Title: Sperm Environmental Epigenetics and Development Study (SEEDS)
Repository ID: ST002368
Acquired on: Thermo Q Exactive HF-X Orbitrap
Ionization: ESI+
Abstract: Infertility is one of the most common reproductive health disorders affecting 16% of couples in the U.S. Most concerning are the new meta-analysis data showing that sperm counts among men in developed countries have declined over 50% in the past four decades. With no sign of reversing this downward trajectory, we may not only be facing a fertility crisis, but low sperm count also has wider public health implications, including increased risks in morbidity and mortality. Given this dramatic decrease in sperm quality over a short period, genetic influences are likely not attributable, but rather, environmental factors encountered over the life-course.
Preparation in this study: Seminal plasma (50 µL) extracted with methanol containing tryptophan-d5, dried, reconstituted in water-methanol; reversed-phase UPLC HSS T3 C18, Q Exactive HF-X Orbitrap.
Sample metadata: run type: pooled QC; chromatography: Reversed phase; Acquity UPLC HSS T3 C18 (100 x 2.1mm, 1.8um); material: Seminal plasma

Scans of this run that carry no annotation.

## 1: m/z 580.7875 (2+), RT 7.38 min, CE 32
LARGE, 50-100% | 86.0965
MEDIUM, 15-50% | 84.0446, 110.0716, 120.0810, 129.1022, 136.0758, 233.1651, 580.7925, 630.3281
SMALL, 0-15% | 84.0808, 87.1002, 101.0709, 102.0552, 130.0865, 157.0979, 175.1075, 176.1074, 185.0926, 185.1643, 203.1011, 230.1114, 245.0771, 248.1620, 249.1038, 261.1588, 266.1252, 630.8313, 686.8735, 687.3679, 743.4187, 743.8985, 865.4501, 865.9418, 929.4715, 929.9736, 980.5005

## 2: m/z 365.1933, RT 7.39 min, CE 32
LARGE, 50-100% | 365.1913
MEDIUM, 15-50% | 347.1847
SMALL, 0-15% | 52.0266, 84.0432, 86.0961, 110.0707, 152.9416, 220.8754, 279.9548, 303.1938, 336.9247

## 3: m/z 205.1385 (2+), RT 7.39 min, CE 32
LARGE, 50-100% | 177.9565, 190.9964, 191.9713
MEDIUM, 15-50% | 118.0758, 127.9561, 133.0811, 139.0811, 145.9673, 159.9458, 163.9765, 172.9860, 187.1281, 196.1333
SMALL, 0-15% | 83.9299, 84.0811, 84.9600, 102.9482, 119.9508, 129.0014, 132.0735, 141.9357, 144.9589, 144.9947, 145.0807, 146.0890, 148.0873, 149.0239, 154.9764, 158.9681, 173.9623, 177.0434, 187.0022, 196.6349, 205.1358, 262.1761, 279.1662

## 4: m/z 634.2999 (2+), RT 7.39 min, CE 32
LARGE, 50-100% | 110.0714, 612.3052, 612.8031
MEDIUM, 15-50% | 129.1025, 212.1401, 240.1345, 885.4043, 984.4711
SMALL, 0-15% | 93.0449, 101.0709, 102.0554, 111.0745, 113.0704, 114.0550, 120.0808, 136.0756, 152.0707, 156.0768, 195.1139, 201.1237, 225.0992, 229.1199, 239.1542, 241.1337, 243.1073, 468.2459, 492.7407, 559.7820, 582.2705, 590.7866, 603.2988, 603.7964, 756.3546, 886.4000, 981.4892, 985.4725

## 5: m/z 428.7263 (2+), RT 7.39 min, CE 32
LARGE, 50-100% | 84.0444, 130.0503, 136.0756
MEDIUM, 15-50% | 89.0596, 102.0545, 103.0383, 110.0713, 133.0858, 299.2027, 396.2727, 420.2143, 428.7222, 465.2875, 493.2720, 656.3371
SMALL, 0-15% | 78.8252, 101.0708, 129.0664, 132.6362, 147.0774, 195.0874, 208.8597, 221.1046, 268.1887, 317.2155, 373.6931, 379.2029, 401.7124, 402.2029, 410.7113, 511.2794, 529.2910, 657.3641, 691.4052, 710.3459

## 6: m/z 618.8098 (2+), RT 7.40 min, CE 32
LARGE, 50-100% | 245.0770, 358.1614
MEDIUM, 15-50% | 86.0965, 110.0711, 129.1024, 136.0756, 217.0817, 226.1205, 244.1337, 471.2448, 504.2409, 667.3059, 766.3762
SMALL, 0-15% | 102.0547, 120.0813, 130.0501, 147.0765, 181.0615, 185.1655, 198.1222, 199.0714, 199.1806, 227.1754, 246.0794, 261.1146, 330.1671, 340.1526, 359.1636, 389.2085, 407.1951, 521.2289, 570.3096, 600.3153, 668.3052, 767.3652, 879.4614

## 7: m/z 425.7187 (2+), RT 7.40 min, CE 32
LARGE, 50-100% | 84.0448, 110.0710, 175.1188, 290.1479, 416.7176, 425.7202, 544.2526
MEDIUM, 15-50% | 70.0655, 79.3380, 84.0804, 88.0394, 90.0338, 129.1023, 144.5639, 277.1058, 417.2258

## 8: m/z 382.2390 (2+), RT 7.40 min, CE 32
LARGE, 50-100% | 110.0711, 218.8689, 302.7958
MEDIUM, 15-50% | 73.9546, 114.9611, 144.9603, 348.4189, 440.3863

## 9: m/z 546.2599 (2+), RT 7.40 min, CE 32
LARGE, 50-100% | 173.1286, 719.8798
MEDIUM, 15-50% | 84.0807, 86.0965, 120.0811, 129.1022, 136.0757, 201.1229, 490.2621
SMALL, 0-15% | 84.0444, 87.0555, 101.0706, 102.0549, 105.0657, 110.0720, 128.1065, 130.0493, 147.0769, 186.1235, 216.0972, 217.0816, 234.1099, 240.1347, 267.1355, 344.1907, 399.1964, 399.6984, 419.2300, 537.2668, 589.3209, 615.2427, 638.3454, 710.8679, 720.3442, 797.3770, 825.3897

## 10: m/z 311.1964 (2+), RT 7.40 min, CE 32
LARGE, 50-100% | 86.0960, 110.0706, 156.0765, 284.8786, 296.9181
MEDIUM, 15-50% | 96.9373, 100.9427, 108.7261, 168.3221, 169.0472, 190.8758, 208.8865, 218.8706, 293.1882, 302.7911

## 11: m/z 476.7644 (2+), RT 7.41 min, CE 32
LARGE, 50-100% | 86.0965, 378.2622, 396.2753, 458.2326
MEDIUM, 15-50% | 84.0441, 84.0810, 110.0712, 120.0808, 223.1624, 251.1507, 354.6757, 360.2552, 397.2814, 440.2181, 459.2471, 727.4008
SMALL, 0-15% | 70.0654, 76.9153, 83.0609, 84.5216, 101.0707, 141.2480, 188.6074, 248.1656, 354.3169, 580.2643, 708.3418

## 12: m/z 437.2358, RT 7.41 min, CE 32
LARGE, 50-100% | 437.2359
SMALL, 0-15% | 110.0709

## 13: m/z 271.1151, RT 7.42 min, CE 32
LARGE, 50-100% | 197.0769
MEDIUM, 15-50% | 84.9602, 123.0424, 137.0573, 162.9001, 200.9176, 228.9113, 235.1457, 256.9091, 257.9060, 259.8709
SMALL, 0-15% | 72.0856, 87.9098, 238.9009, 241.8381

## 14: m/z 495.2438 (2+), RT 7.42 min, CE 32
LARGE, 50-100% | 70.0652, 614.2639
MEDIUM, 15-50% | 72.0807, 84.0442, 86.0966, 110.0712, 120.0804, 166.0865, 186.1230, 398.7073, 399.2031, 587.9984
SMALL, 0-15% | 84.0807, 87.0550, 127.0868, 129.1027, 130.0491, 302.7957, 307.6353, 339.1378, 347.6469, 356.1594, 390.1923, 477.2889, 481.8900, 486.2610, 500.2201, 501.2279, 516.6151, 548.9525, 581.9837, 588.3190, 597.2289, 598.2300, 615.2741, 824.3928

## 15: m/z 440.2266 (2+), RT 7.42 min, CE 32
LARGE, 50-100% | 86.0962, 88.0394, 110.0716
MEDIUM, 15-50% | 64.0647, 84.0445, 101.2376, 133.0620, 148.8964, 187.1446, 324.1646, 381.1705

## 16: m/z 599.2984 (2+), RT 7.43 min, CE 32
LARGE, 50-100% | 129.1024, 555.3275, 590.2940
MEDIUM, 15-50% | 84.0448, 84.0805, 86.0965, 110.0715, 239.0659, 554.3289, 581.2943, 581.7875, 590.7939
SMALL, 0-15% | 101.0713, 102.0554, 119.0862, 120.0812, 127.0318, 133.1010, 136.0771, 145.0441, 147.0763, 185.0938, 185.1686, 213.0869, 239.1514, 240.1363, 262.1414, 390.2090, 537.3137, 546.2795, 634.2949, 661.3124, 688.6800, 762.3787, 873.3819, 918.4385

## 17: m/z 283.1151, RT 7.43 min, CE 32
LARGE, 50-100% | 268.9841
MEDIUM, 15-50% | 67.0437, 89.0605, 113.9577, 159.0137, 236.8770, 241.1046, 247.2523, 268.9249

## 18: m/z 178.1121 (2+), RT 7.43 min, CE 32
LARGE, 50-100% | 178.1127
MEDIUM, 15-50% | 84.9596, 88.0217, 127.9562, 145.9676, 170.0972, 170.5997
SMALL, 0-15% | 72.9372, 79.4628, 83.9293, 85.9633, 88.9338, 89.9390, 90.9477, 102.9480, 102.9704, 104.9637, 105.9354, 114.9497, 118.9428, 119.9511, 132.0816, 132.9582, 132.9788, 144.9593, 146.0364, 161.0123, 163.9761, 170.5708, 171.1035

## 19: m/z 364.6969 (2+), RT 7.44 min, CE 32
LARGE, 50-100% | 110.0716, 136.0759
MEDIUM, 15-50% | 159.1177, 167.0915, 178.0620, 182.0816, 195.0873, 281.1820, 295.1735, 323.6850, 337.6803, 346.6851, 347.1849, 376.1589, 426.2745, 653.3489
SMALL, 0-15% | 84.0812, 91.0537, 150.0658, 165.0537, 199.6432, 295.6727, 299.2009, 309.6544, 317.2138, 320.2137, 336.9323, 355.6941, 364.6996, 377.1619, 427.2704, 444.2830, 454.2712, 501.3157, 529.3033, 654.3552

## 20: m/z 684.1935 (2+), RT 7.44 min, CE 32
LARGE, 50-100% | 684.1852
MEDIUM, 15-50% | 1345.3639, 1346.3690
SMALL, 0-15% | 101.0700, 102.0536, 110.0716, 120.0803, 129.1019, 130.0492, 133.4518, 136.0752, 137.9885, 147.0758, 148.8572, 149.4793, 171.0305, 171.1588, 171.1880, 201.1237, 220.8459, 223.1094, 397.1544, 667.3279, 675.3412, 807.3685, 808.0391, 1344.7305, 1347.3911

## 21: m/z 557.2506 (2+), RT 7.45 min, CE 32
LARGE, 50-100% | 557.2519
MEDIUM, 15-50% | 86.0967, 110.0714
SMALL, 0-15% | 84.0444, 84.0808, 101.0705, 102.0546, 120.0809, 129.0663, 129.1033, 136.0757, 156.0771, 201.1248, 302.7921, 367.0845, 470.7449, 499.7318, 500.2291, 506.7250, 507.2273, 526.2535, 548.2524, 548.7482, 550.9375, 620.2058

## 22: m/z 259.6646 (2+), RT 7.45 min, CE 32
LARGE, 50-100% | 170.1167, 183.9138, 185.9299, 203.9394, 213.9598, 218.8695, 227.9393, 231.9695, 251.7033
MEDIUM, 15-50% | 58.0654, 84.0810, 84.9598, 85.0288, 112.1117, 127.0488, 164.9004, 167.9178, 168.9258, 186.9363, 201.1169, 202.0983, 211.1059, 212.9465, 213.9210, 244.9276, 250.6573, 251.1145, 251.1646
SMALL, 0-15% | 136.2857, 201.9185, 234.6977, 369.2845

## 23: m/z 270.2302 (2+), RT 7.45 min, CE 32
LARGE, 50-100% | 84.0814, 112.1127, 129.1393, 256.9113, 302.7692
MEDIUM, 15-50% | 81.0704, 84.9592, 92.0242, 115.3219, 228.9109, 252.2204, 477.1753

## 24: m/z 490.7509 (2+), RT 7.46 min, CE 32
LARGE, 50-100% | 84.0448, 86.0969, 88.0393, 110.0711, 129.1029, 201.1231
MEDIUM, 15-50% | 70.0653, 72.0807, 84.0813, 133.0617, 136.0759, 156.0782, 302.7752, 446.3008, 481.7480, 482.2503, 490.7526, 577.0086, 577.3447, 702.3722, 719.4180
SMALL, 0-15% | 101.0712, 102.0560, 105.0674, 145.2390, 462.3054, 463.7344

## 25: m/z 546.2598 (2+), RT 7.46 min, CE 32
LARGE, 50-100% | 120.0813
MEDIUM, 15-50% | 267.1344, 399.1995, 399.7000, 615.2501, 825.3877
SMALL, 0-15% | 86.0966, 87.0554, 88.0396, 110.0715, 115.0869, 121.0846, 183.1495, 186.1246, 249.1243, 348.1442, 356.6548, 386.1762, 390.6862, 404.6830, 413.1950, 442.2735, 472.7345, 473.2249, 486.7341, 501.2104, 536.8074, 537.2603, 537.7629, 587.2529, 598.2189, 616.2590, 711.3566, 711.8622, 797.3923, 826.3864

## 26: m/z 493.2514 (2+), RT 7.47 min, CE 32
LARGE, 50-100% | 72.0808, 212.1393, 532.2732, 746.3689
MEDIUM, 15-50% | 113.0711, 114.0549, 187.1079, 195.1132, 239.1501, 240.1342, 463.2182, 647.2994, 747.3718
SMALL, 0-15% | 70.0654, 88.0395, 112.0879, 115.0874, 141.0659, 152.0708, 169.0984, 213.1308, 215.1041, 241.1307, 251.1395, 259.0945, 279.1337, 287.1372, 403.2287, 416.1802, 433.2056, 463.7184, 484.7383, 493.2538, 533.2762, 648.3142, 855.4122

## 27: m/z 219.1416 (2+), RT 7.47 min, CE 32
LARGE, 50-100% | 205.0121
MEDIUM, 15-50% | 153.0841, 187.0018
SMALL, 0-15% | 84.9595, 99.0808, 114.1025, 132.0793, 132.9583, 139.0853, 143.0169, 147.0841, 153.5859, 155.0375, 156.9910, 158.9965, 159.0849, 160.0925, 161.0110, 168.9894, 169.0967, 172.9825, 173.0117, 173.0487, 175.0016, 188.9689, 189.0117, 190.9939, 191.0594, 201.0466, 201.1307, 201.6317, 204.9766, 206.9786, 210.1353, 210.6346, 219.1397

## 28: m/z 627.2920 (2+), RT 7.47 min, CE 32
LARGE, 50-100% | 110.0716, 605.2996
MEDIUM, 15-50% | 101.0709, 102.0550, 112.1119, 120.0809, 129.1025, 211.1812, 212.1402, 239.1790, 605.7964, 609.3851, 751.0431, 751.3754, 756.7126, 757.0455, 757.3792
SMALL, 0-15% | 98.0972, 130.0509, 136.0770, 147.0763, 185.1660, 201.1258, 226.1182, 240.1348, 602.8151, 608.3480, 623.0778, 624.3237, 714.0242, 714.3580, 750.7207, 756.3583, 784.8975, 785.3973, 970.4482

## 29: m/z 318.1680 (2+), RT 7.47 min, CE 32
LARGE, 50-100% | 156.0775, 159.0923, 301.1526
MEDIUM, 15-50% | 110.0713, 132.0813, 136.9623, 144.0811, 220.8866, 304.9435, 318.1690
SMALL, 0-15% | 85.0788, 190.8569

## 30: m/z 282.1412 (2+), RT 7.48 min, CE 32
LARGE, 50-100% | 300.0626
MEDIUM, 15-50% | 234.1157, 253.8814, 273.1362
SMALL, 0-15% | 53.8721, 55.8726, 56.9471, 70.0656, 103.2372, 103.2667, 255.1264, 267.8981, 284.0316, 544.3562

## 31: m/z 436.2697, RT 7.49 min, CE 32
LARGE, 50-100% | 436.2727
MEDIUM, 15-50% | 70.0654, 110.0718, 170.0547, 418.2619
SMALL, 0-15% | 72.0810, 81.0698, 84.0807, 130.0647, 131.0851, 147.1167, 178.0865, 203.2466, 218.9969, 253.0919, 400.2537

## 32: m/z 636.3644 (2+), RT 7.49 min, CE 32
LARGE, 50-100% | 101.0711, 110.0715, 129.1021, 130.0499, 147.0768, 185.1649
MEDIUM, 15-50% | 102.0552, 147.1126, 213.1597, 226.1201, 231.0963, 261.1562, 341.2199, 360.2245, 459.2950, 521.2834, 521.7842, 530.2872, 627.3443, 830.4532, 931.5132, 1059.5675
SMALL, 0-15% | 120.0809, 136.0753, 140.0705, 195.0793, 212.1021, 213.0873, 241.0822, 242.1501, 244.1316, 259.0890, 360.1380, 701.4287, 932.4930, 1042.5400

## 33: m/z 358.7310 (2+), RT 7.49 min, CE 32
LARGE, 50-100% | 187.1443
MEDIUM, 15-50% | 74.0601, 86.0965, 147.1129, 215.1391, 260.1970, 502.3241
SMALL, 0-15% | 56.0498, 69.0699, 84.0445, 84.0809, 101.0711, 102.0553, 129.0689, 129.1024, 130.0864, 142.1228, 143.1180, 169.1342, 188.1476, 197.1289, 199.1810, 216.1423, 225.1201, 242.1866, 243.1333, 308.2093, 344.1797, 349.7276, 356.2179, 358.7318, 373.2801, 484.3145, 485.3079, 503.3282, 615.4053

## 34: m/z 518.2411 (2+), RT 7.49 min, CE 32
LARGE, 50-100% | 188.0707, 203.0664, 205.0974, 518.2403, 603.3249, 732.3675
MEDIUM, 15-50% | 74.0601, 84.0444, 86.0967, 102.0551, 105.0661, 112.0874, 115.0868, 157.0619, 159.0922, 171.0766, 189.0870, 200.0559, 217.0803, 241.0817, 251.1143, 258.1088, 269.1265, 304.1093, 318.1834, 457.2073, 474.2834, 509.2373, 509.7358, 604.3292, 733.3695, 831.3793, 833.4180
SMALL, 0-15% | 231.0987, 286.0933, 500.2298

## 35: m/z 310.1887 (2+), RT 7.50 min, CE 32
LARGE, 50-100% | 86.0965, 110.0714, 156.0771
MEDIUM, 15-50% | 269.1596, 292.1753, 297.1853, 315.1955, 470.2579, 488.2777
SMALL, 0-15% | 129.7337, 147.0802, 157.1058, 166.0613, 168.5868, 199.1107, 208.8866, 216.1575, 236.8775, 239.6962, 243.1458, 251.1508, 263.8962, 264.8688, 279.1721, 283.1728, 287.1888, 292.6816, 296.9176, 298.1895, 300.6931, 301.1895, 424.2610, 426.2498, 442.2701

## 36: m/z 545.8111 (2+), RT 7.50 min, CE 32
LARGE, 50-100% | 120.0813, 399.1989
MEDIUM, 15-50% | 267.1335, 615.2498, 825.3859
SMALL, 0-15% | 86.0965, 87.0554, 110.0714, 115.0865, 183.1489, 185.0554, 249.1245, 255.1079, 272.1334, 339.6254, 348.1411, 356.6523, 358.1853, 386.1782, 390.6868, 404.6815, 413.1966, 464.2218, 472.7323, 478.2207, 486.7313, 501.2081, 537.2537, 545.8183, 568.3279, 587.2519, 596.3151, 598.2260, 797.3862, 808.3705, 972.4575

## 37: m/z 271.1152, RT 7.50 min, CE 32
LARGE, 50-100% | 271.1130
SMALL, 0-15% | 84.9601, 141.9321, 197.0799, 200.9186, 228.9171, 256.9067

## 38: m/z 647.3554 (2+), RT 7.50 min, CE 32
LARGE, 50-100% | 110.0715
MEDIUM, 15-50% | 129.1021, 136.0754, 642.0472, 642.2975
SMALL, 0-15% | 101.0706, 102.0554, 111.0745, 120.0805, 129.0666, 130.0492, 130.0662, 147.0771, 156.0768, 159.0923, 185.1649, 195.0840, 201.1235, 203.0653, 489.8916, 596.0389, 596.2836, 635.5458, 637.7933, 638.3033, 642.5483, 642.7825, 665.8077, 734.3336, 760.6902, 761.0328, 794.3713, 794.7125, 795.0265, 832.7183, 833.0532

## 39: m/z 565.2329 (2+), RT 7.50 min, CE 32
LARGE, 50-100% | 110.0714, 547.3215
MEDIUM, 15-50% | 84.0442, 86.0960, 120.0812, 129.1029, 136.0760, 156.0764, 239.1142, 411.1671, 444.2817, 450.6910, 556.2279, 556.7254
SMALL, 0-15% | 84.0810, 195.0801, 213.0977, 254.1252, 371.1700, 382.6499, 402.6494, 411.6663, 419.6851, 420.1766, 428.6812, 506.2003, 514.7104, 525.2112, 525.7102, 529.2994, 534.2243, 534.7196, 543.2092, 547.7156, 557.2141, 568.2076

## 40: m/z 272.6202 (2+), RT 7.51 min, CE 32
LARGE, 50-100% | 258.9001
MEDIUM, 15-50% | 202.9120, 218.8675, 220.8832, 230.9062, 240.8917, 257.9053
SMALL, 0-15% | 85.0285, 87.6058, 156.0770, 164.8982, 183.9115, 188.8980, 201.9145, 202.8741, 203.8837, 213.1126, 216.8904, 234.8992, 240.5905, 254.6088
